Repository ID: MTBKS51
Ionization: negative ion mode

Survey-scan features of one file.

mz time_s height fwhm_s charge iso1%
881.651 1023 1.1e2 6 - -
918.688 1023 9.8e1 13 - -
927.692 1023 8.0e1 5 1 79
452.404 1023 1.7e2 3 - -
684.509 1023 1.3e2 22 - -
923.653 1023 5.9e1 2 - -
697.510 1024 4.3e2 9 1 52
468.332 1024 6.9e1 7 - -
479.312 1024 8.8e2 3 1 34
899.663 1024 1.3e2 9 - -
884.651 1025 7.2e1 5 - -
873.657 1026 1.1e2 19 1 66
1050.762 1026 8.8e1 20 - -
200.856 1026 6.5e1 7 - -
199.803 1026 6.0e1 8 - -
831.603 1027 7.9e1 12 - -
481.327 1027 1.0e3 6 1 36
1051.760 1028 6.1e1 18 - -
939.675 1028 6.1e1 3 - -
773.578 1029 6.1e1 3 - -
527.443 1029 4.4e2 11 1 42
913.670 1029 8.0e1 4 - -
847.625 1029 7.0e1 14 - -
701.514 1030 6.1e1 11 - -
451.349 1031 1.1e3 3 1 35
899.668 1031 1.7e2 4 - -
115.916 1031 4.2e2 154 - -
199.808 1031 7.4e1 4 - -
1079.760 1031 7.0e1 15 - -
795.594 1031 6.8e1 4 - -
727.508 1031 5.9e1 5 - -
1049.755 1032 1.0e2 21 - -
912.690 1032 8.3e1 30 - -
1077.763 1032 1.2e2 32 - -
162.838 1032 1.1e2 5 - -
685.511 1032 9.6e1 13 - -
725.538 1032 7.1e1 5 1 55
669.518 1033 1.4e3 6 1 51
466.339 1033 1.1e2 15 - -
913.677 1033 8.2e1 21 - -
495.327 1034 1.0e2 5 - -
1078.755 1034 9.5e1 8 - -
713.508 1034 8.8e1 14 - -
1064.780 1034 6.8e1 5 - -
911.686 1035 1.1e2 25 - -
480.343 1035 1.0e2 3 - -
1049.764 1035 9.9e1 3 1 77
1065.786 1035 7.9e1 31 1 63
1021.742 1035 6.4e1 14 - -
829.608 1035 9.1e1 6 1 79
847.626 1035 7.7e1 8 1 67
200.857 1035 6.2e1 15 - -
349.235 1036 6.0e1 11 - -
1079.756 1036 5.9e1 7 - -
1049.754 1036 1.0e2 21 1 75
873.666 1037 9.2e1 7 - -
845.614 1037 1.4e2 15 - -
452.347 1037 9.4e1 3 - -
437.343 1037 8.1e1 11 - -
886.679 1039 1.7e2 9 - -
162.839 1039 1.0e2 21 - -
846.614 1039 9.0e1 9 - -
957.707 1039 6.5e1 23 1 58
681.526 1040 5.9e1 14 - -
713.499 1040 7.0e1 3 - -
919.681 1041 1.1e2 21 - -
684.513 1041 1.4e2 33 - -
943.701 1041 1.2e2 37 1 86
697.512 1042 5.3e2 8 1 52
100.931 1042 2.2e2 132 - -
741.518 1042 7.2e1 7 1 62
1006.714 1042 6.4e1 11 - -
899.661 1042 2.4e2 22 - -
641.488 1043 1.1e2 7 1 60
482.333 1043 8.2e1 10 - -
467.319 1043 2.4e2 8 1 42
889.679 1043 1.5e2 29 - -
918.682 1043 1.5e2 7 - -
132.869 1043 7.6e1 46 - -
199.803 1043 6.3e1 4 - -
873.663 1044 1.5e2 20 - -
685.504 1044 1.2e2 7 - -
904.684 1044 1.0e2 18 - -
468.317 1044 7.7e1 5 - -
767.621 1044 6.6e1 8 - -
915.680 1044 9.3e2 20 1 69
451.340 1044 1.9e2 13 - -
900.666 1044 1.7e2 25 - -
573.434 1044 1.6e2 26 - -
873.668 1044 1.2e2 7 - -
1005.738 1044 7.5e1 4 - -
495.333 1045 8.5e1 6 - -
927.697 1045 1.2e2 22 - -
727.505 1045 6.1e1 7 - -
885.673 1046 6.7e2 13 1 60
263.164 1046 8.0e1 16 - -
134.890 1047 4.2e2 47 1 18
917.678 1047 4.0e2 18 - -
781.630 1047 7.4e1 12 - -
874.665 1047 7.0e1 22 - -
859.632 1047 6.8e1 8 - -
930.681 1048 1.3e2 12 - -
943.701 1048 1.1e2 26 1 67
1091.772 1048 5.9e1 8 - -
903.685 1048 2.4e2 4 - -
713.508 1048 9.5e1 11 1 48
871.659 1049 2.4e2 20 1 66
929.688 1050 2.1e2 70 1 66
711.516 1050 7.0e1 7 - -
767.635 1050 6.2e1 6 - -
845.611 1051 8.2e1 18 - -
465.355 1051 3.6e2 2 - -
904.695 1051 1.0e2 14 - -
1006.733 1051 6.9e1 18 - -
925.707 1052 1.4e2 3 1 69
795.602 1052 6.9e1 7 - -
1077.750 1052 6.5e1 8 - -
928.700 1052 7.0e1 23 - -
901.687 1053 9.7e2 81 1 66
162.840 1053 1.1e2 9 - -
1005.730 1053 8.6e1 9 - -
1065.778 1053 7.6e1 12 - -
669.490 1054 8.7e2 6 1 48
263.168 1055 7.7e1 6 - -
1007.722 1055 7.5e1 9 - -
467.324 1055 6.9e1 13 - -
685.511 1055 3.1e2 6 - -
859.614 1055 8.9e1 9 1 62
787.557 1055 6.3e1 9 - -
959.684 1055 6.2e1 15 - -
685.519 1056 2.7e2 5 1 55
451.343 1056 1.2e2 2 - -
529.424 1056 2.6e2 6 1 39
132.867 1056 2.4e2 10 - -
405.264 1056 8.8e1 3 - -
134.862 1057 2.2e2 7 - -
223.801 1057 1.1e2 5 - -
930.695 1057 9.2e1 6 - -
123.902 1057 8.9e1 5 - -
221.803 1057 7.1e1 4 - -
926.712 1057 8.7e1 6 - -
225.796 1057 7.9e1 5 - -
405.269 1058 1.1e2 13 - -
234.818 1058 7.4e1 12 - -
125.902 1058 7.1e1 8 - -
670.500 1058 1.5e2 9 - -
899.674 1058 1.2e2 5 - -
925.700 1059 1.3e2 12 - -
451.335 1060 1.1e2 11 - -
899.663 1060 9.8e1 7 - -
918.666 1060 6.7e1 6 - -
697.480 1061 1.8e3 5 1 48
134.888 1061 4.3e2 10 - -
719.470 1061 1.1e2 3 1 54
700.503 1061 8.6e1 5 - -
136.890 1062 2.2e2 48 - -
135.895 1062 8.4e1 14 - -
945.669 1062 6.3e1 6 - -
670.507 1063 9.9e1 4 - -
655.509 1063 8.8e1 14 - -
927.705 1064 8.6e1 6 - -
913.672 1064 7.5e1 6 1 58
160.844 1064 8.3e1 13 - -
613.429 1065 1.4e2 8 - -
883.664 1065 9.8e1 5 - -
1007.735 1065 7.1e1 5 - -
795.599 1065 6.2e1 13 - -
1063.774 1066 1.4e2 39 1 83
883.652 1066 9.5e1 10 - -
1077.770 1066 6.7e1 13 - -
903.688 1066 2.7e2 4 - -
904.703 1066 9.9e1 8 - -
926.703 1067 6.5e1 3 - -
887.687 1068 9.1e2 9 1 62
324.755 1069 1.0e3 2 - -
184.857 1069 7.2e2 2 - -
140.866 1069 4.3e2 2 - -
137.875 1069 1.4e2 2 - -
168.830 1070 9.9e2 3 - -
138.866 1070 7.0e2 3 - -
176.827 1070 2.1e2 3 - -
112.985 1070 1.4e2 92 - -
171.835 1070 1.0e2 3 - -
173.836 1070 9.9e1 2 - -
125.873 1071 1.9e2 8 - -
116.927 1071 1.6e2 6 - -
127.871 1071 1.6e2 8 - -
141.869 1071 1.4e2 2 - -
179.843 1071 1.0e2 2 - -
206.829 1071 6.7e1 3 - -
312.746 1071 7.6e1 6 - -
163.845 1071 7.4e1 8 - -
164.832 1072 5.6e2 3 - -
201.801 1072 3.2e2 4 - -
158.847 1072 1.9e2 3 - -
193.816 1072 1.8e2 3 - -
198.813 1072 8.5e1 3 - -
161.846 1072 7.2e1 4 - -
267.741 1072 1.1e2 4 - -
196.812 1072 7.0e1 3 - -
269.741 1073 1.2e2 4 - -
302.711 1073 6.9e1 5 - -
306.712 1074 7.8e1 4 - -
128.878 1075 9.4e1 7 - -
279.765 1075 5.9e1 3 - -
126.881 1075 1.0e2 10 - -
136.873 1078 5.9e1 6 - -
180.899 1078 7.3e1 9 - -
136.910 1079 6.8e1 10 - -
102.948 1082 1.2e2 23 - -
190.927 1082 9.2e1 20 - -
218.869 1082 6.0e1 7 - -
262.856 1082 7.3e1 8 - -
173.872 1083 6.3e1 19 - -
570.705 1083 6.2e1 8 - -
307.853 1083 8.3e1 3 - -
146.938 1084 9.8e1 19 - -
217.863 1084 7.1e1 9 - -
263.866 1084 8.9e1 18 - -
217.861 1084 6.7e1 12 - -
